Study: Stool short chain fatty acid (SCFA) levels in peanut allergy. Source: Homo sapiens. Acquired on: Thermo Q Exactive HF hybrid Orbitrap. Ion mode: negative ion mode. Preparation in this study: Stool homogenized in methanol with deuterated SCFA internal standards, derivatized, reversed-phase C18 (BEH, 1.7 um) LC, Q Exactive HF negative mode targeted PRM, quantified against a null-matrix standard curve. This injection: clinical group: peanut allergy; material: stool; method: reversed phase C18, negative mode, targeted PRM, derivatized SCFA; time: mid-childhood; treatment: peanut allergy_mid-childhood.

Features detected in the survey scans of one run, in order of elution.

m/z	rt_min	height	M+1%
355.8938	6.76	3.9e3	-
302.0898	6.77	1.1e4	-
442.1296	6.77	4.9e3	-
420.8602	6.77	4.7e3	-
171.0193	6.77	4.3e3	-
258.0386	6.77	6.5e3	-
164.0346	6.77	3.7e3	-
181.9169	6.77	3.7e3	-
406.1236	6.78	1.4e4	-
160.9147	6.78	5.6e3	-
207.8776	6.78	5.0e3	-
198.9662	6.78	3.7e3	-
401.9259	6.78	9.2e3	-
154.0137	6.78	6.9e3	-
364.1997	6.78	5.3e3	-
387.1151	6.78	3.8e3	-
249.0312	6.79	5.0e3	-
163.8967	6.79	5.7e3	-
319.1050	6.80	8.7e3	-
345.1247	6.80	6.5e3	-
324.8825	6.80	4.2e3	-
356.9244	6.80	3.7e3	-
196.9465	6.80	1.5e4	-
261.8926	6.80	4.5e3	-
301.9347	6.80	4.4e3	-
248.8912	6.80	4.3e3	-
226.8993	6.80	4.2e3	-
241.9137	6.80	3.9e3	-
180.9230	6.80	6.6e3	-
280.8986	6.80	3.8e3	-
237.9076	6.80	3.8e3	-
364.8781	6.81	3.9e3	-
487.1703	6.82	1.0e4	-
474.1327	6.82	4.7e3	-
207.9185	6.82	4.0e3	-
360.1399	6.82	1.2e4	-
166.9260	6.82	6.9e3	-
210.9497	6.82	3.7e3	-
257.9088	6.83	4.6e3	-
196.8943	6.83	4.1e3	-
350.0802	6.84	1.5e4	-
350.1166	6.84	5.7e3	-
180.9307	6.84	4.3e3	-
236.0869	6.84	1.6e4	-
165.0298	6.84	1.0e4	-
357.1209	6.84	5.7e3	-
318.1057	6.84	5.1e3	-
207.9843	6.84	4.6e3	-
235.8639	6.84	4.3e3	-
218.9341	6.84	3.9e3	-
222.9835	6.84	4.7e3	-
259.1190	6.84	4.4e3	-
171.1020	6.85	5.3e3	-
244.9603	6.85	3.8e3	-
347.0613	6.85	7.2e3	-
393.1035	6.85	6.0e3	-
233.0679	6.85	5.9e3	-
191.9314	6.85	4.2e3	-
279.0238	6.85	3.8e3	-
320.0503	6.86	9.6e3	-
356.1370	6.86	6.8e3	-
393.8500	6.86	4.2e3	-
365.8895	6.86	5.3e3	-
252.0627	6.86	4.5e3	-
469.9135	6.86	4.4e3	-
197.0814	6.86	4.3e3	-
315.8642	6.87	4.4e3	-
287.9129	6.87	4.0e3	-
166.9262	6.87	4.8e3	-
278.0785	6.87	4.6e3	-
385.8741	6.87	4.6e3	-
324.9429	6.87	4.2e3	-
334.8810	6.87	4.1e3	-
237.9076	6.87	4.0e3	-
244.8882	6.88	5.1e3	-
172.9291	6.88	5.1e3	-
396.8915	6.88	1.4e4	-
222.9108	6.88	1.3e4	-
316.8879	6.88	5.5e3	-
341.0894	6.89	2.2e4	-
201.9057	6.89	8.4e3	-
188.8871	6.89	8.3e3	-
370.8869	6.89	7.5e3	-
391.8973	6.89	4.8e3	-
330.8996	6.89	1.3e4	-
345.8646	6.89	5.8e3	-
356.8883	6.89	5.3e3	-
345.1831	6.90	1.9e4	-
169.0914	6.90	1.4e4	-
327.9216	6.90	8.6e3	-
354.0324	6.90	8.6e3	-
196.9466	6.90	2.0e4	-
229.1080	6.90	1.7e4	-
337.9694	6.90	1.6e4	-
246.9653	6.90	1.3e4	-
331.0403	6.91	2.3e4	-
230.7661	6.91	2.3e4	-
482.1280	6.91	1.8e4	-
227.9816	6.91	1.6e4	-
464.1961	6.91	1.3e4	-
311.1691	6.91	1.1e4	-
235.9904	6.91	9.8e3	-
213.5322	6.91	8.4e3	-
230.9559	6.91	2.2e4	-
301.1205	6.91	1.8e4	-
490.1281	6.91	1.7e4	-
176.9597	6.91	1.7e4	-
480.1276	6.91	1.6e4	-
322.0221	6.92	2.3e4	-
153.0520	6.92	1.9e4	-
383.0173	6.92	1.7e4	-
197.1089	6.92	1.7e4	-
356.0317	6.92	1.3e4	-
235.8611	6.92	1.3e4	-
464.8792	6.92	9.5e3	-
210.8752	6.92	9.3e3	-
289.1205	6.93	1.8e4	-
415.9859	6.93	1.8e4	-
329.1431	6.93	1.7e4	-
234.7613	6.93	1.7e4	-
296.0890	6.93	1.5e4	-
424.0193	6.93	1.4e4	-
388.0117	6.93	1.7e4	-
157.8715	6.93	1.6e4	-
312.9962	6.93	1.2e4	-
183.0269	6.93	1.0e4	-
390.0097	6.93	9.3e3	-
250.0717	6.93	2.3e4	-
488.1302	6.93	2.0e4	-
323.0300	6.93	1.7e4	-
310.9985	6.93	1.6e4	-
185.9156	6.93	1.2e4	-
188.1005	6.93	1.2e4	-
257.9192	6.93	1.1e4	-
400.9098	6.93	1.0e4	-
174.9965	6.93	1.0e4	-
494.0020	6.94	2.3e4	-
258.1035	6.94	1.5e4	-
297.9009	6.94	8.7e3	-
180.9291	6.94	7.8e3	-
176.8167	6.94	1.6e4	-
188.9326	6.94	1.3e4	-
313.0296	6.94	1.3e4	-
211.0917	6.95	2.0e4	-
275.0939	6.95	1.6e4	-
182.9768	6.95	1.3e4	-
153.9325	6.95	1.1e4	-
394.8915	6.95	9.8e3	-
250.8876	6.95	8.6e3	-
213.0673	6.95	2.2e4	-
159.9811	6.95	1.1e4	-
222.9107	6.95	1.0e4	-
156.0658	6.95	9.9e3	-
160.9147	6.95	5.6e3	-
226.9179	6.96	1.4e4	-
277.8769	6.96	1.2e4	-
305.9716	6.96	1.2e4	-
214.8786	6.96	1.2e4	-
224.9212	6.96	1.2e4	-
228.9635	6.96	1.1e4	-
174.9141	6.96	8.8e3	-
150.9461	6.96	7.1e3	-
318.8753	6.96	5.5e3	-
162.0189	6.96	1.2e4	-
235.8617	6.96	1.1e4	-
160.8919	6.96	9.2e3	-
287.9059	6.96	8.9e3	-
316.0004	6.96	8.8e3	-
175.9681	6.96	6.6e3	-
385.9394	6.96	5.9e3	-
342.9667	6.96	5.6e3	-
458.1616	6.97	1.2e4	-
401.9259	6.97	1.1e4	-
218.3209	6.97	9.2e3	-
181.9466	6.97	7.8e3	-
429.8601	6.97	7.6e3	-
308.9888	6.97	6.4e3	-
228.0958	6.97	8.6e3	-
488.8293	6.97	8.2e3	-
185.0062	6.97	7.1e3	-
285.0805	6.97	6.6e3	-
200.1289	6.97	4.7e3	-
306.0501	6.98	1.1e4	-
308.9591	6.98	9.6e3	-
163.9406	6.98	9.2e3	-
306.0405	6.98	8.5e3	-
283.9472	6.98	6.9e3	-
296.8905	6.98	6.9e3	-
390.9019	6.98	4.6e3	-
157.0498	6.98	8.5e3	-
243.1238	6.98	7.9e3	-
236.1040	6.98	6.6e3	-
229.9372	6.98	6.5e3	-
188.1004	6.98	6.2e3	-
417.9256	6.98	6.2e3	-
370.8868	6.99	8.0e3	-
298.1047	6.99	7.1e3	-
187.0138	6.99	5.5e3	-
334.8809	6.99	5.2e3	-
286.9701	6.99	4.3e3	-
438.8744	6.99	4.0e3	-
181.9170	6.99	3.9e3	-
199.9209	6.99	1.6e4	-
252.9967	6.99	1.3e4	-
180.9230	6.99	5.7e3	-
257.1032	6.99	5.6e3	-
291.8654	6.99	5.5e3	-
191.9306	6.99	4.9e3	-
244.8882	6.99	3.9e3	-
157.8716	7.00	9.1e3	-
159.8931	7.00	7.6e3	-
295.0801	7.00	6.2e3	-
208.9606	7.00	4.5e3	-
161.8933	7.00	4.5e3	-
393.8499	7.00	4.4e3	-
315.8641	7.00	4.2e3	-
343.8674	7.00	1.2e4	-
369.9060	7.00	6.7e3	-
221.9027	7.01	7.0e3	-
316.9063	7.01	5.9e3	-
437.8490	7.01	5.1e3	-
342.9478	7.01	5.0e3	-
226.9005	7.01	5.1e3	-
215.0922	7.01	4.5e3	-
294.9856	7.01	4.4e3	-
231.0874	7.01	4.7e3	-
192.8899	7.01	3.9e3	-
266.0786	7.02	6.4e3	-
248.8873	7.02	5.1e3	-
169.0499	7.02	3.8e3	-
430.0871	7.02	9.0e3	-
384.0819	7.02	7.8e3	-
365.8894	7.02	5.2e3	-
160.9820	7.02	4.1e3	-
354.1502	7.03	7.0e3	-
237.8975	7.03	6.7e3	-
351.9011	7.03	5.9e3	-
183.9126	7.03	5.3e3	-
199.9393	7.03	4.9e3	-
197.0814	7.03	4.2e3	-
235.8638	7.03	4.0e3	-
433.8371	7.03	3.8e3	-
216.9187	7.03	3.8e3	-
213.0555	7.04	1.9e4	-
180.8991	7.04	1.2e4	-
174.9967	7.04	7.4e3	-
181.0159	7.04	5.5e3	-
249.0302	7.04	3.8e3	-
259.0138	7.04	3.8e3	-
190.9468	7.04	3.7e3	-
207.9842	7.04	4.9e3	-
157.8716	7.05	8.0e3	-
351.1315	7.05	4.7e3	-
172.9290	7.05	4.1e3	-
271.1191	7.05	4.1e3	-
196.8943	7.05	3.8e3	-
162.9817	7.05	3.7e3	-
350.8587	7.06	5.4e3	-
332.9325	7.06	4.4e3	-
335.1002	7.07	7.3e3	-
159.8686	7.07	4.3e3	-
219.9310	7.07	3.8e3	-
265.0309	7.08	7.6e3	-
294.0736	7.08	5.4e3	-
395.9617	7.08	4.0e3	-
408.0665	7.08	9.2e3	-
341.0895	7.08	7.4e3	-
246.9365	7.08	7.1e3	-
417.1058	7.08	6.0e3	-
377.8674	7.08	4.3e3	-
316.8877	7.08	4.0e3	-
359.8529	7.09	3.7e3	-
248.8909	7.10	4.3e3	-
267.9090	7.10	1.2e4	-
204.9365	7.10	4.4e3	-
420.8601	7.10	3.7e3	-
191.9306	7.11	4.0e3	-
241.0388	7.12	9.7e3	-
223.0282	7.12	8.9e3	-
216.0128	7.12	4.0e3	-
287.0447	7.12	2.2e4	-
293.1258	7.12	8.6e3	-
278.9217	7.12	5.2e3	-
355.0323	7.13	4.9e3	-
444.8915	7.13	3.9e3	-
241.8825	7.13	1.8e4	-
166.9426	7.13	4.5e3	-
248.9095	7.13	3.8e3	-
226.9004	7.13	3.7e3	-
407.1188	7.14	4.7e3	-
218.9701	7.14	4.6e3	-
316.8875	7.14	3.8e3	-
298.9437	7.14	3.7e3	-
379.9223	7.14	3.8e3	-
402.2462	7.15	6.8e3	-
301.9347	7.16	4.4e3	-
241.9136	7.16	4.0e3	-
293.8852	7.16	1.2e4	-
317.1509	7.16	6.3e3	-
276.9224	7.16	4.0e3	-
377.8442	7.16	4.0e3	-
192.8899	7.16	3.8e3	-
265.8902	7.17	1.2e4	-
235.9899	7.17	9.9e3	-
339.9086	7.17	9.0e3	-
181.0158	7.17	5.8e3	-
163.0393	7.17	5.3e3	-
249.0301	7.17	4.8e3	-
222.9061	7.17	4.5e3	-
282.9540	7.17	8.3e3	-
307.8563	7.17	7.1e3	-
186.0014	7.17	4.6e3	-
267.8872	7.17	4.5e3	-
261.8926	7.17	4.2e3	-
205.8394	7.18	1.1e4	-
362.1476	7.18	7.9e3	-
240.9029	7.18	4.3e3	-
209.8335	7.18	4.1e3	-
320.8866	7.18	3.8e3	-
235.8622	7.18	9.4e3	-
174.9143	7.18	7.9e3	-
222.8991	7.18	4.9e3	-
395.9618	7.18	4.0e3	-
322.8934	7.18	3.7e3	-
266.9104	7.19	7.0e3	-
157.0862	7.19	4.5e3	-
174.0014	7.19	5.0e3	-
172.9365	7.19	4.1e3	-
393.8500	7.20	4.0e3	-
283.9296	7.20	4.0e3	-
241.1578	7.21	5.3e3	-
166.9261	7.21	8.2e3	-
352.0767	7.21	8.1e3	-
389.8918	7.21	4.2e3	-
259.0138	7.21	3.8e3	-
191.9309	7.21	3.7e3	-
477.0645	7.22	1.2e4	-
342.0868	7.22	8.4e3	-
399.0482	7.22	6.5e3	-
327.1276	7.22	4.1e3	-
159.8686	7.22	3.9e3	-
167.0707	7.22	3.8e3	-
388.8917	7.23	6.3e3	-
439.0573	7.23	3.8e3	-
404.0854	7.23	8.8e3	-
157.8714	7.24	6.8e3	-
415.0878	7.24	5.6e3	-
235.9909	7.24	9.0e3	-
214.1446	7.24	5.5e3	-
387.8758	7.24	5.0e3	-
198.9661	7.24	4.0e3	-
174.9968	7.25	6.9e3	-
271.1192	7.25	3.7e3	-
193.0502	7.25	5.5e3	-
218.9342	7.25	3.8e3	-
181.0159	7.26	5.5e3	-
378.2152	7.26	4.7e3	-
191.9299	7.26	4.4e3	-
154.9730	7.26	1.4e4	-
317.0894	7.26	7.6e3	-
310.0684	7.26	4.2e3	-
390.8749	7.26	3.9e3	-
424.8187	7.27	6.6e3	-
322.8934	7.27	5.1e3	-
424.0618	7.27	4.5e3	-
385.8741	7.27	4.1e3	-
393.8500	7.27	3.9e3	-
296.1446	7.27	6.7e3	-
174.9963	7.27	5.1e3	-
209.1854	7.28	9.6e3	-
410.1379	7.28	4.4e3	-
343.1224	7.28	8.8e3	-
248.8913	7.28	4.6e3	-
293.1259	7.29	5.3e3	-
324.8825	7.29	4.2e3	-
239.1288	7.29	3.8e3	-
226.9275	7.30	1.2e4	-
369.8613	7.30	4.4e3	-
235.8620	7.30	1.0e4	-
190.9468	7.30	4.4e3	-
376.1631	7.30	4.3e3	-
186.0015	7.30	3.8e3	-
182.0644	7.31	9.4e3	-
443.0939	7.31	5.3e3	-
296.0582	7.31	5.0e3	-
489.8715	7.31	4.4e3	-
390.9019	7.31	3.8e3	-
191.9309	7.31	4.7e3	-
216.9187	7.31	3.8e3	-
320.8865	7.31	3.7e3	-
151.0392	7.32	5.5e3	-
391.8973	7.32	4.2e3	-
329.0743	7.33	1.7e4	-
302.0398	7.33	4.2e3	-
334.0661	7.33	8.4e3	-
179.0456	7.33	8.0e3	-
290.8989	7.33	4.8e3	-
248.9095	7.33	4.1e3	-
310.1573	7.34	2.2e4	22
302.0552	7.34	2.0e4	-
